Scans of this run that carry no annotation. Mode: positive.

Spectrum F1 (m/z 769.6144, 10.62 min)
101.072 [2.8]
283.263 [7.4]
677.510 [2.6]
744.833 [2.9]
766.631 [2.6]
767.531 [4.2]
767.635 [4.5]
767.779 [2.3]
768.023 [2.3]
769.616 [100.0]

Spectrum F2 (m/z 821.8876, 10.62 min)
87.043 [14.8]
200.123 [11.9]
565.428 [8.9]
802.880 [18.8]
803.219 [26.5]
803.551 [25.3]
803.892 [10.8]
819.900 [47.2]
820.231 [28.4]
821.884 [100.0]

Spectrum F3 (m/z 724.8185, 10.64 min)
81.029 [11.4]
87.043 [24.4]
685.432 [49.0]
686.442 [21.4]
706.142 [42.7]
706.486 [58.5]
706.819 [50.2]
707.148 [13.0]
723.174 [26.0]
724.821 [100.0]

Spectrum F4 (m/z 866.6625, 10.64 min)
579.397 [5.6]
581.422 [8.4]
706.161 [5.0]
862.576 [5.2]
863.247 [4.5]
863.582 [13.3]
863.676 [15.1]
864.570 [12.5]
864.679 [11.0]
866.669 [100.0]

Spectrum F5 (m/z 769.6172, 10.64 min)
175.111 [2.5]
283.264 [3.7]
293.193 [2.4]
706.153 [4.3]
706.465 [3.4]
765.644 [3.5]
766.628 [2.4]
767.570 [2.4]
767.653 [3.5]
769.617 [100.0]

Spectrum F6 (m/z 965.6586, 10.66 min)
284.943 [10.5]
797.152 [9.9]
961.166 [17.1]
961.645 [13.4]
962.192 [12.1]
962.675 [14.5]
963.157 [10.5]
963.198 [12.3]
963.662 [31.4]
965.664 [100.0]

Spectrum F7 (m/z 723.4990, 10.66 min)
87.044 [24.8]
117.095 [16.7]
200.118 [14.9]
203.126 [19.4]
229.143 [15.9]
685.435 [71.5]
686.440 [20.2]
706.148 [33.8]
721.840 [18.2]
723.501 [100.0]

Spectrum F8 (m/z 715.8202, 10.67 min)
115.074 [22.9]
117.091 [26.9]
283.260 [21.7]
408.253 [30.0]
533.325 [20.5]
711.823 [26.3]
712.141 [19.3]
712.492 [26.9]
713.570 [30.3]
715.820 [100.0]

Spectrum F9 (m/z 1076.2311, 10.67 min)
87.038 [5.2]
200.125 [4.9]
1048.244 [9.1]
1048.718 [6.3]
1052.717 [5.7]
1053.725 [5.0]
1073.248 [13.3]
1073.746 [16.8]
1074.255 [12.7]
1076.226 [100.0]

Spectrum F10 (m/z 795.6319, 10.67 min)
117.091 [7.3]
175.134 [11.1]
438.785 [6.9]
467.319 [8.7]
525.357 [9.7]
747.480 [7.7]
792.548 [7.0]
793.489 [32.3]
793.627 [8.7]
795.632 [100.0]

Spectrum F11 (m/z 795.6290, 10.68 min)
438.291 [8.1]
467.317 [7.5]
496.325 [9.5]
525.852 [8.6]
554.375 [7.9]
612.423 [6.5]
641.944 [6.3]
679.467 [7.5]
793.487 [39.5]
795.630 [100.0]

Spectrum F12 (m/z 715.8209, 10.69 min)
87.043 [48.8]
99.080 [43.5]
101.097 [52.7]
337.102 [88.5]
403.240 [61.0]
431.272 [45.8]
712.139 [54.9]
712.492 [56.5]
712.565 [47.3]
712.961 [100.0]

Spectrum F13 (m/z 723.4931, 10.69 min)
87.044 [66.8]
117.089 [23.7]
200.124 [28.6]
283.264 [19.9]
389.254 [26.3]
685.442 [41.8]
686.438 [23.5]
706.146 [20.6]
721.497 [41.3]
723.493 [100.0]

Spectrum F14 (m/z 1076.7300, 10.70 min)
87.045 [10.5]
1048.221 [8.9]
1048.718 [7.3]
1052.712 [10.6]
1073.241 [15.6]
1073.742 [19.2]
1074.257 [22.5]
1074.754 [13.0]
1075.208 [6.8]
1076.737 [100.0]

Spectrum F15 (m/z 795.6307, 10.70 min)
247.829 [9.0]
389.252 [6.9]
438.287 [12.2]
485.293 [10.1]
525.350 [8.2]
747.485 [9.7]
791.528 [15.9]
792.545 [10.0]
793.490 [45.2]
795.632 [100.0]

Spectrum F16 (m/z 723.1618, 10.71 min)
87.043 [83.6]
117.090 [49.6]
283.262 [38.7]
467.314 [30.9]
496.326 [29.1]
685.431 [78.7]
686.440 [31.7]
720.649 [34.3]
721.490 [39.5]
723.165 [100.0]

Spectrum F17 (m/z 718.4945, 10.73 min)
87.044 [22.4]
117.090 [36.0]
175.136 [19.1]
186.123 [15.3]
244.164 [14.1]
337.104 [25.0]
496.338 [15.0]
715.483 [62.5]
715.814 [100.0]
716.156 [26.9]

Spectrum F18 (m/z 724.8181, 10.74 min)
81.031 [7.5]
87.044 [19.6]
117.093 [8.3]
233.175 [8.1]
447.293 [8.2]
685.438 [21.2]
686.438 [9.5]
722.513 [7.4]
723.161 [24.0]
724.815 [100.0]

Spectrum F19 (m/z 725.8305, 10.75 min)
117.090 [3.5]
175.133 [2.9]
685.432 [6.2]
686.441 [4.2]
706.150 [4.2]
723.167 [7.3]
723.502 [10.8]
723.840 [8.9]
724.175 [15.3]
725.829 [100.0]

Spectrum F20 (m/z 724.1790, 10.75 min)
87.044 [90.2]
117.089 [60.8]
157.125 [43.9]
267.174 [49.9]
306.207 [44.5]
621.420 [52.7]
679.459 [38.3]
685.432 [100.0]
686.440 [47.9]
724.173 [98.0]

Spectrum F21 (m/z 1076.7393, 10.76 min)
87.044 [9.2]
261.167 [3.3]
563.377 [3.1]
1048.232 [5.9]
1054.730 [4.8]
1073.254 [11.3]
1073.751 [14.1]
1074.258 [13.2]
1074.743 [7.8]
1076.734 [100.0]

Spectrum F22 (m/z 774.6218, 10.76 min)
706.630 [100.0]
707.631 [55.6]
708.636 [23.1]
744.497 [19.7]
770.553 [15.1]
770.613 [60.5]
771.556 [16.5]
771.614 [26.5]
772.013 [14.9]
772.580 [13.7]

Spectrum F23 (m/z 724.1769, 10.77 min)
81.031 [45.3]
87.043 [74.2]
115.073 [33.7]
117.090 [44.2]
175.133 [35.8]
525.851 [34.4]
563.378 [35.4]
685.435 [100.0]
686.438 [59.3]
724.179 [94.2]

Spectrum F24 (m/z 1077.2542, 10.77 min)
87.044 [10.1]
737.497 [5.6]
1052.720 [4.3]
1073.736 [7.6]
1074.255 [13.8]
1074.763 [11.1]
1075.235 [6.6]
1075.274 [5.6]
1075.729 [70.9]
1077.249 [100.0]

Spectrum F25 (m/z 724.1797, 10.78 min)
81.031 [24.9]
87.043 [34.8]
117.090 [42.7]
247.831 [22.2]
383.261 [22.6]
505.330 [23.6]
554.369 [20.8]
563.375 [20.7]
685.436 [36.7]
724.177 [100.0]

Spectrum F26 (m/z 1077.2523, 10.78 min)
87.042 [5.2]
679.462 [3.4]
1052.731 [5.8]
1053.217 [4.2]
1073.734 [6.9]
1074.277 [10.7]
1074.766 [10.1]
1075.268 [7.8]
1075.726 [36.4]
1077.248 [100.0]

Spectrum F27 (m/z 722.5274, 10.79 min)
87.046 [77.9]
117.093 [100.0]
157.122 [48.0]
175.133 [90.3]
267.178 [71.1]
283.265 [50.2]
438.282 [53.0]
505.332 [50.7]
679.458 [49.8]
685.442 [57.0]

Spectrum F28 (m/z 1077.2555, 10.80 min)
87.044 [5.7]
795.540 [2.7]
911.614 [3.7]
1073.756 [5.1]
1074.265 [8.0]
1074.331 [3.3]
1074.766 [12.0]
1075.271 [5.3]
1075.720 [25.8]
1077.249 [100.0]

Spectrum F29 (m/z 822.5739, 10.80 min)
81.030 [10.8]
99.077 [14.1]
621.420 [9.8]
819.611 [9.8]
819.895 [14.7]
820.246 [17.8]
820.566 [23.6]
820.899 [12.2]
821.049 [15.1]
822.570 [100.0]

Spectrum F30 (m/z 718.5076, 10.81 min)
99.080 [67.5]
117.090 [100.0]
175.131 [53.7]
302.206 [44.6]
409.266 [38.5]
438.284 [63.9]
467.305 [75.7]
496.330 [57.1]
563.371 [38.8]
621.422 [41.7]

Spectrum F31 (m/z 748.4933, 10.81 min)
676.587 [29.4]
677.590 [22.4]
725.497 [95.8]
725.826 [69.0]
726.167 [100.0]
726.503 [42.6]
727.168 [19.7]
744.519 [16.8]
745.518 [20.5]
746.560 [28.2]

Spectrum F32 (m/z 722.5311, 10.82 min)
117.091 [83.6]
233.175 [71.1]
438.287 [67.9]
447.295 [100.0]
467.305 [61.0]
496.331 [68.1]
505.332 [62.1]
621.416 [62.6]
679.455 [60.5]
685.435 [65.4]

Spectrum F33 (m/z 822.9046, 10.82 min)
505.333 [10.0]
803.224 [9.7]
819.889 [14.9]
820.236 [17.5]
820.577 [20.4]
820.902 [14.4]
821.027 [10.3]
821.072 [10.0]
821.276 [13.8]
822.896 [100.0]

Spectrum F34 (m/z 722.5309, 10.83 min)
99.080 [100.0]
117.091 [84.8]
186.126 [94.8]
267.178 [89.2]
325.219 [78.6]
438.286 [90.5]
447.296 [93.0]
554.377 [71.1]
563.380 [77.6]
679.461 [92.0]

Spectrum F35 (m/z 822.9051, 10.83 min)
364.248 [6.6]
389.247 [6.9]
447.299 [6.2]
819.902 [11.8]
820.249 [12.9]
820.569 [34.1]
820.912 [29.9]
821.057 [21.2]
821.257 [15.5]
822.901 [100.0]

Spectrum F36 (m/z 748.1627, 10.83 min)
676.590 [29.0]
725.495 [95.2]
725.831 [100.0]
726.175 [55.9]
726.499 [44.1]
726.840 [21.6]
744.167 [32.2]
744.496 [37.9]
744.836 [41.4]
745.171 [30.2]

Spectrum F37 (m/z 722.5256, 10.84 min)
99.081 [74.0]
117.091 [100.0]
175.131 [69.2]
305.873 [66.5]
325.221 [75.1]
409.269 [62.9]
438.293 [61.8]
447.298 [74.8]
496.327 [74.0]
563.371 [65.5]

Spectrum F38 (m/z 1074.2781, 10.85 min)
233.175 [33.6]
505.338 [22.5]
679.467 [39.6]
737.499 [43.9]
795.553 [33.2]
853.593 [23.9]
854.612 [24.6]
911.631 [32.9]
1072.266 [23.9]
1074.271 [100.0]

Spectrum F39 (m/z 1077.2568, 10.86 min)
563.374 [1.9]
622.425 [1.7]
737.499 [2.5]
795.542 [3.2]
911.617 [1.7]
1074.265 [9.9]
1074.771 [13.5]
1075.276 [9.6]
1075.728 [10.5]
1077.248 [100.0]

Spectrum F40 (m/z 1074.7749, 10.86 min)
87.045 [29.1]
175.135 [23.1]
505.335 [33.4]
563.383 [43.4]
621.417 [66.1]
679.456 [50.6]
737.497 [40.2]
969.669 [38.2]
1073.259 [27.9]
1074.768 [100.0]

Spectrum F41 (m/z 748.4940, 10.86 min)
725.492 [70.9]
725.832 [100.0]
726.166 [55.4]
726.499 [32.2]
744.513 [18.9]
744.838 [41.1]
745.160 [22.4]
745.508 [16.3]
745.571 [14.8]
748.491 [17.3]

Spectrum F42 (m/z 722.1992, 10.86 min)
267.175 [60.9]
306.203 [67.6]
325.217 [70.5]
389.253 [66.1]
409.269 [61.9]
438.289 [98.3]
447.289 [100.0]
496.330 [68.8]
621.411 [62.5]
679.457 [88.3]

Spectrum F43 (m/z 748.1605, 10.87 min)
725.496 [71.5]
725.831 [100.0]
726.166 [81.2]
726.493 [28.7]
726.835 [25.2]
744.154 [17.1]
744.497 [48.7]
744.834 [55.1]
745.164 [40.5]
745.553 [15.5]

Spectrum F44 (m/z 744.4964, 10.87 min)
725.493 [97.1]
725.828 [100.0]
726.064 [10.1]
726.173 [47.9]
726.497 [20.5]
726.829 [17.6]
741.625 [14.2]
742.521 [21.5]
742.852 [13.6]
744.502 [87.9]

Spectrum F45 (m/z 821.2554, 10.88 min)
87.045 [70.4]
191.176 [56.1]
438.289 [64.3]
467.308 [85.7]
495.320 [55.1]
525.347 [87.7]
615.567 [62.3]
817.533 [67.4]
818.105 [63.3]
818.602 [100.0]

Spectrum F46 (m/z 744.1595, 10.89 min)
175.131 [14.4]
203.130 [11.9]
417.240 [10.2]
676.587 [12.4]
725.495 [94.3]
725.828 [38.9]
726.166 [41.6]
740.827 [13.2]
742.507 [32.0]
744.160 [100.0]

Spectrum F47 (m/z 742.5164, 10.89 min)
309.280 [70.4]
670.613 [68.5]
671.613 [75.9]
672.619 [40.1]
676.590 [56.2]
725.502 [100.0]
725.825 [68.5]
739.591 [88.9]
740.823 [45.7]
742.510 [48.1]

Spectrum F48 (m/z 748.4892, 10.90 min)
725.495 [79.2]
725.827 [100.0]
726.164 [76.8]
726.496 [32.5]
726.838 [11.1]
744.499 [48.6]
744.830 [65.1]
745.167 [33.7]
745.507 [23.4]
745.840 [24.7]

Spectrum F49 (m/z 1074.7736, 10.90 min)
117.089 [18.9]
505.335 [16.8]
563.376 [17.2]
679.462 [21.3]
737.498 [19.3]
795.541 [27.7]
796.548 [17.0]
853.598 [33.2]
912.629 [18.0]
1074.762 [100.0]

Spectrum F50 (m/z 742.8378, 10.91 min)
87.043 [100.0]
335.211 [49.7]
337.100 [39.2]
725.501 [82.0]
725.826 [55.6]
726.167 [41.3]
739.586 [87.8]
739.809 [39.7]
740.610 [50.2]
742.848 [94.2]

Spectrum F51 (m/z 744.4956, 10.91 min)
81.031 [13.4]
87.043 [10.9]
725.500 [64.7]
725.831 [59.9]
726.166 [32.3]
726.501 [11.4]
741.180 [10.0]
742.515 [39.3]
742.848 [43.1]
744.496 [100.0]

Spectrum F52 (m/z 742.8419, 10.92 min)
81.030 [28.6]
87.044 [54.2]
671.611 [47.7]
725.503 [81.2]
725.831 [47.4]
739.592 [34.9]
740.596 [31.1]
740.859 [33.5]
741.195 [39.8]
742.844 [100.0]

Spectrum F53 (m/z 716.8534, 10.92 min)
117.090 [88.2]
305.872 [74.6]
351.223 [58.5]
389.250 [71.8]
409.265 [94.4]
438.289 [100.0]
447.289 [75.8]
467.310 [83.3]
467.811 [66.3]
554.378 [56.6]

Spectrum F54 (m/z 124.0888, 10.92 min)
84.042 [2.6]
105.956 [1.9]
124.086 [100.0]

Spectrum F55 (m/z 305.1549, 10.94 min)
91.054 [3.6]
113.062 [3.1]
146.072 [2.9]
149.094 [2.8]
162.981 [2.6]
212.237 [6.7]
265.890 [3.2]
303.137 [9.3]
303.310 [3.8]
305.155 [100.0]

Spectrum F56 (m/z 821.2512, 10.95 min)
101.070 [47.7]
117.093 [45.6]
325.219 [56.4]
525.346 [45.6]
554.370 [52.3]
612.418 [62.4]
818.577 [47.7]
818.944 [100.0]
819.252 [63.1]
819.583 [52.3]

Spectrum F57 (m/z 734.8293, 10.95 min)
87.044 [36.1]
200.122 [24.5]
421.211 [20.9]
670.613 [42.2]
689.435 [28.9]
690.456 [21.7]
731.146 [25.6]
731.527 [38.2]
731.819 [22.7]
734.834 [100.0]

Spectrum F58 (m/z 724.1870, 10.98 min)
117.090 [40.3]
175.132 [33.6]
389.254 [31.2]
438.285 [37.7]
447.294 [44.2]
467.310 [39.0]
505.337 [43.6]
621.422 [35.5]
679.461 [53.2]
724.182 [100.0]

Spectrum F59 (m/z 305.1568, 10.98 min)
80.949 [2.1]
90.978 [2.5]
91.056 [4.4]
101.071 [2.5]
163.091 [2.4]
268.113 [2.5]
301.186 [2.1]
303.103 [2.7]
303.137 [3.3]
305.158 [100.0]

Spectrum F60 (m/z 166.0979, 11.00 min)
107.058 [3.2]
124.088 [88.4]
125.088 [7.0]
166.099 [100.0]

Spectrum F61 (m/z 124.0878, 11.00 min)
83.060 [1.9]
107.064 [2.6]
112.133 [1.1]
124.087 [100.0]

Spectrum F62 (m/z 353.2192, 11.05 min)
90.980 [4.1]
120.966 [4.4]
124.088 [16.5]
148.087 [24.6]
189.125 [4.9]
230.139 [100.0]
231.143 [12.8]
254.143 [3.4]
288.858 [4.4]
306.870 [5.7]

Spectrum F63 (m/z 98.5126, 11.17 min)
74.940 [3.8]
77.997 [3.9]
78.999 [3.9]
86.979 [4.6]
87.005 [100.0]
88.005 [15.4]
90.947 [15.5]
95.013 [4.8]
96.009 [89.8]
97.010 [23.8]

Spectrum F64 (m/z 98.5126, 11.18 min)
77.998 [8.4]
86.004 [6.7]
87.004 [100.0]
88.006 [7.6]
90.949 [12.6]
92.953 [3.6]
95.010 [4.0]
96.010 [78.1]
97.009 [30.5]

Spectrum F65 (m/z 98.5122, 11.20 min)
77.985 [4.4]
80.979 [3.1]
84.951 [4.1]
87.004 [100.0]
88.007 [12.3]
88.956 [5.5]
90.947 [4.1]
95.012 [3.7]
96.010 [77.7]
97.010 [23.8]

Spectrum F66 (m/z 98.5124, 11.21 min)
86.006 [5.6]
87.004 [87.1]
88.003 [9.5]
90.950 [3.4]
95.011 [4.1]
96.010 [100.0]
97.010 [19.9]

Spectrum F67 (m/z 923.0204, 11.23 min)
247.931 [17.5]
319.931 [10.8]
321.928 [11.1]
341.936 [8.9]
545.958 [10.5]
565.969 [10.0]
677.975 [34.1]
678.984 [8.6]
789.992 [60.1]
923.008 [100.0]

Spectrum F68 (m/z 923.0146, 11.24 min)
247.931 [14.6]
319.936 [15.7]
321.932 [11.9]
453.950 [9.6]
543.958 [10.1]
565.960 [16.6]
677.976 [33.4]
678.975 [8.6]
789.986 [53.9]
923.013 [100.0]

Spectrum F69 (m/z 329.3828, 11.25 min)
105.034 [14.9]
149.060 [100.0]
226.893 [9.7]
264.880 [16.0]
266.897 [13.6]
267.326 [9.2]
268.887 [13.4]
282.886 [19.3]
283.867 [9.5]
292.885 [35.8]

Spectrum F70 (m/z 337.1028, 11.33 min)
98.985 [3.8]
105.036 [1.9]
232.870 [2.0]
250.881 [2.4]
268.892 [2.8]
285.897 [1.8]
312.834 [4.8]
314.882 [2.1]
330.846 [14.3]
337.106 [100.0]

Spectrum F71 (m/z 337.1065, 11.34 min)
98.986 [5.0]
195.121 [1.1]
250.886 [1.1]
278.853 [1.0]
294.819 [1.2]
296.856 [1.0]
312.832 [3.0]
314.875 [1.5]
330.848 [10.8]
337.105 [100.0]

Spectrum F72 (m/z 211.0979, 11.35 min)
105.033 [42.3]
106.035 [8.5]
149.058 [100.0]
176.970 [6.7]
181.948 [5.7]
187.914 [5.9]
188.924 [24.6]
193.929 [13.6]
205.035 [6.9]
205.943 [5.9]

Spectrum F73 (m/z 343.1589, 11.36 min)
78.041 [3.2]
105.030 [15.2]
163.075 [100.0]
164.078 [15.8]
228.146 [4.3]
292.897 [4.0]
318.346 [4.2]
318.896 [4.6]
337.987 [3.8]

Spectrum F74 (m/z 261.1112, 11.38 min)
81.069 [10.7]
123.048 [13.3]
149.065 [10.0]
188.955 [16.0]
220.921 [11.3]
235.980 [12.3]
238.925 [11.7]
242.894 [12.3]
254.885 [9.7]
261.109 [100.0]

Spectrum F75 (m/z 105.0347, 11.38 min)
77.040 [35.6]
90.015 [5.1]
95.048 [25.4]
105.033 [100.0]

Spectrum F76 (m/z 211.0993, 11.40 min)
105.034 [22.3]
149.059 [100.0]
150.065 [14.4]
170.920 [3.5]
173.953 [3.5]
180.914 [6.7]
188.933 [6.1]
192.106 [5.9]
193.925 [9.1]
206.964 [4.3]

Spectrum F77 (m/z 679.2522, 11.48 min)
105.035 [19.7]
150.001 [8.0]
332.888 [7.7]
337.105 [31.4]
365.137 [100.0]
366.136 [21.1]
368.805 [7.3]
572.984 [10.1]
597.726 [10.5]
602.827 [8.9]

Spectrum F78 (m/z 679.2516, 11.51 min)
337.106 [80.4]
338.095 [17.7]
340.861 [7.9]
365.133 [100.0]
366.138 [56.3]
385.241 [8.5]
404.816 [10.8]
500.745 [10.1]
602.646 [8.9]
649.179 [11.7]

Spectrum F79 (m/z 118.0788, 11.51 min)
75.056 [25.9]
76.933 [29.6]
94.944 [100.0]
104.930 [21.0]
112.999 [33.3]

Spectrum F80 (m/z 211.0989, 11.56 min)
77.037 [3.9]
105.034 [38.9]
133.106 [3.3]
149.059 [100.0]
150.062 [19.7]
170.912 [3.7]
188.916 [4.0]

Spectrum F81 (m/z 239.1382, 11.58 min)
105.034 [36.5]
150.982 [13.8]
163.076 [100.0]
164.080 [25.4]
170.913 [18.0]
172.987 [11.1]
187.919 [10.5]
188.925 [17.1]
223.124 [10.5]
233.921 [11.7]

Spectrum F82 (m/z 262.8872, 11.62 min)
89.020 [9.1]
132.959 [8.1]
178.984 [11.6]
195.009 [7.8]
210.158 [8.1]
228.935 [8.5]
239.005 [10.3]
241.963 [11.9]
261.109 [100.0]
262.888 [11.9]

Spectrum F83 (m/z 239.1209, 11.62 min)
89.060 [13.5]
105.034 [36.6]
150.954 [9.7]
160.941 [15.1]
163.075 [100.0]
164.081 [14.8]
172.979 [8.9]
196.962 [6.5]
211.942 [11.6]
215.935 [11.3]

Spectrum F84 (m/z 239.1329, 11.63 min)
105.033 [100.0]
131.010 [14.8]
163.077 [90.7]
164.076 [16.9]
168.995 [12.8]
188.916 [12.8]
211.938 [21.0]
216.917 [20.0]
226.946 [11.7]
233.925 [16.6]

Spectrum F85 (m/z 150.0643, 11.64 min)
77.039 [8.1]
80.994 [6.9]
105.034 [100.0]
106.036 [20.7]
122.016 [10.8]
140.951 [5.7]
146.033 [12.6]
150.062 [93.7]

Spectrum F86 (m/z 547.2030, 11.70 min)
105.029 [15.5]
133.969 [6.9]
233.079 [26.2]
337.103 [100.0]
338.104 [37.7]
382.772 [6.9]
421.663 [6.0]
521.239 [6.7]
536.724 [7.5]
537.505 [8.7]

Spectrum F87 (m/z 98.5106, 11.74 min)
80.974 [51.2]
87.008 [100.0]
88.949 [13.9]
96.005 [36.7]
97.010 [12.0]

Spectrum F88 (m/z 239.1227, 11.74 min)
95.051 [6.6]
105.033 [35.1]
106.035 [6.2]
154.941 [6.2]
163.076 [100.0]
164.083 [11.5]
180.977 [6.2]
188.919 [15.9]
198.019 [7.7]
211.939 [10.6]

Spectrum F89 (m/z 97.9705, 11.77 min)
87.004 [100.0]
95.009 [34.3]

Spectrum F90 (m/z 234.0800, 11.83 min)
105.035 [52.3]
163.073 [20.1]
163.952 [17.4]
190.956 [20.8]
200.925 [23.5]
208.944 [26.8]
210.931 [18.8]
211.940 [100.0]
219.876 [19.5]
234.083 [94.0]

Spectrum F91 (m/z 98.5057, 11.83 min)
87.003 [40.2]
90.947 [11.9]
96.011 [100.0]

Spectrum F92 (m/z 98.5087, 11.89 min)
74.940 [14.4]
87.005 [100.0]
96.011 [37.5]

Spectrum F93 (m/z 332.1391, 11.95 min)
105.033 [12.0]
149.059 [100.0]
150.065 [13.8]

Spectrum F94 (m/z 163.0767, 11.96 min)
105.033 [71.2]
106.039 [6.4]
110.059 [4.6]
139.035 [6.6]
141.965 [8.4]
163.075 [100.0]

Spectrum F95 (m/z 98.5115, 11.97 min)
81.036 [8.7]
87.005 [71.3]
88.952 [4.6]
94.032 [5.5]
96.009 [100.0]
97.011 [9.9]

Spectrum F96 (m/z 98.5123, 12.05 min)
78.001 [10.3]
86.003 [9.1]
87.004 [100.0]
87.032 [4.9]
88.007 [8.8]
96.008 [59.6]

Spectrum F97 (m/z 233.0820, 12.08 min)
105.033 [13.9]
179.004 [3.1]
206.947 [3.0]
207.957 [3.5]
209.065 [6.4]
210.938 [3.6]
211.940 [3.8]
215.017 [5.9]
218.070 [7.0]
233.079 [100.0]

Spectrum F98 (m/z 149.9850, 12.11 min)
77.039 [8.3]
88.014 [9.3]
95.049 [31.1]
105.034 [100.0]
106.039 [41.2]
126.975 [10.7]

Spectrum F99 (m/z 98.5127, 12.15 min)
78.000 [6.3]
87.004 [58.9]
87.992 [6.5]
88.022 [8.4]
95.000 [5.8]
96.010 [100.0]

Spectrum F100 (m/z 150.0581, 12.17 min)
77.045 [11.7]
80.994 [7.6]
95.049 [12.5]
97.029 [5.9]
98.985 [6.4]
99.003 [5.1]
104.985 [6.4]
105.033 [100.0]
107.038 [9.3]
150.061 [78.5]

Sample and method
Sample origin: Homo sapiens
MS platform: maXis
Material: feces
Data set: Danone fermentation study
